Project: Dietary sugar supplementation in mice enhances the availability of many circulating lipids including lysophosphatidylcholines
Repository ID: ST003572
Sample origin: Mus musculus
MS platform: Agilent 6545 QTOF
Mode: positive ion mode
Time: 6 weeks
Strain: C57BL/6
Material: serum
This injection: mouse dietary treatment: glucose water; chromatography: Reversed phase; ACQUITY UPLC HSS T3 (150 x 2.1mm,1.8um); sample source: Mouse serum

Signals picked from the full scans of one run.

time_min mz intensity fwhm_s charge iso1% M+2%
23.91 1016.7 3.6e2 3 - - -
23.92 1022.9 1.6e3 8 1 75 -
23.92 914.8 6.5e2 6 - - -
23.92 843.7 5.5e2 4 - - -
23.92 982.9 4.6e2 9 - - -
23.92 1424.4 4.3e2 3 1 121 -
23.92 916.8 2.8e2 5 - - -
23.93 709.5 1.0e3 4 1 52 -
23.93 979.9 6.0e2 14 - - -
23.93 1037.9 4.3e2 7 - - -
23.94 949.8 1.1e3 1 - - -
23.94 1364.1 6.5e2 3 1 113 -
23.94 515.4 5.7e2 4 - - -
23.95 908.6 4.1e2 16 - - -
23.95 225.2 3.9e2 4 - - -
23.95 983.9 3.7e2 4 - - -
23.96 283.3 7.6e2 4 - - -
23.96 923.8 6.7e2 6 - - -
23.96 303.2 6.4e2 5 - - -
23.96 966.7 4.7e2 2 - - -
23.96 940.7 3.9e2 2 - - -
23.96 939.7 3.2e2 3 - - -
23.96 980.8 3.0e2 4 - - -
23.97 284.3 4.2e2 14 - - -
23.97 551.5 3.9e2 4 - - -
23.98 894.9 1.6e3 6 1 59 -
23.98 897.7 1.1e3 5 1 67 -
23.99 936.9 1.5e3 6 - - -
23.99 859.8 4.0e2 4 - - -
23.99 211.2 3.5e2 3 - - -
24.00 918.8 1.1e3 5 1 62 -
24.01 896.9 2.8e2 6 - - -
24.02 917.8 1.2e3 5 - - -
24.02 937.9 4.7e2 5 - - -
24.02 907.8 6.5e2 4 - - -
24.03 151.1 1.1e3 3 - - -
24.03 943.8 4.1e2 5 - - -
24.03 722.5 2.8e2 4 - - -
24.04 193.2 1.5e3 7 - - -
24.04 150.1 6.4e2 6 - - -
24.04 1065.9 6.1e2 5 1 102 -
24.04 756.7 4.2e2 5 - - -
24.04 173.1 4.1e2 6 - - -
24.04 1498.4 4.1e2 4 - - -
24.04 798.7 3.7e2 6 - - -
24.05 287.3 1.8e3 6 - - -
24.05 233.2 1.7e3 7 1 21 -
24.05 273.3 1.7e3 5 1 25 -
24.05 179.2 1.2e3 6 - - -
24.05 159.1 8.4e2 7 - - -
24.05 1499.4 7.8e2 4 1 129 -
24.06 165.2 1.3e3 7 - - -
24.06 207.2 1.0e3 6 - - -
24.06 386.4 7.7e2 7 - - -
24.06 255.2 4.7e2 11 - - -
24.06 327.3 4.4e2 4 - - -
24.07 221.2 1.3e3 6 - - -
24.07 205.2 1.3e3 6 - - -
24.07 699.6 1.1e3 6 - - -
24.07 235.2 7.0e2 6 - - -
24.07 482.4 2.9e2 6 - - -
24.07 771.7 2.9e2 2 - - -
24.07 261.3 1.1e3 6 - - -
24.07 187.1 9.8e2 5 - - -
24.07 784.7 8.9e2 6 1 58 -
24.07 285.3 6.6e2 7 - - -
24.07 1416.2 5.3e2 5 - - -
24.08 742.6 1.4e3 7 1 30 -
24.08 151.1 1.0e3 3 - - -
24.08 329.2 9.5e2 6 - - -
24.08 218.2 5.2e2 5 - - -
24.08 864.6 5.1e2 7 - - -
24.08 299.3 4.9e2 5 - - -
24.08 190.2 3.4e2 4 - - -
24.09 908.8 1.5e3 3 - - -
24.10 952.8 5.7e2 4 - - -
24.10 1417.2 5.4e2 5 1 61 -
24.11 770.7 4.2e2 6 - - -
24.12 735.5 1.7e3 5 1 58 23
24.12 381.4 1.5e3 8 1 26 -
24.12 1012.9 1.4e3 6 1 72 -
24.12 934.9 1.3e3 5 - - -
24.12 283.3 8.6e2 3 - - -
24.12 211.2 4.7e2 8 - - -
24.12 980.7 3.3e2 5 - - -
24.12 1038.9 3.1e2 3 - - -
24.12 777.5 4.8e2 3 - - -
24.13 954.9 1.5e3 8 1 79 29
24.13 1024.9 6.2e2 5 1 76 -
24.13 804.6 4.8e2 2 - - -
24.13 838.8 4.4e2 6 - - -
24.13 884.8 4.3e2 4 - - -
24.13 908.9 3.9e2 5 1 81 -
24.13 677.6 3.6e2 4 - - -
24.14 487.4 4.4e2 5 - - -
24.15 283.3 1.2e3 9 - - -
24.15 256.3 1.0e3 10 - - -
24.15 1317.1 8.4e2 2 - - -
24.15 895.8 7.4e2 3 1 62 -
24.16 916.8 1.5e3 5 1 80 30
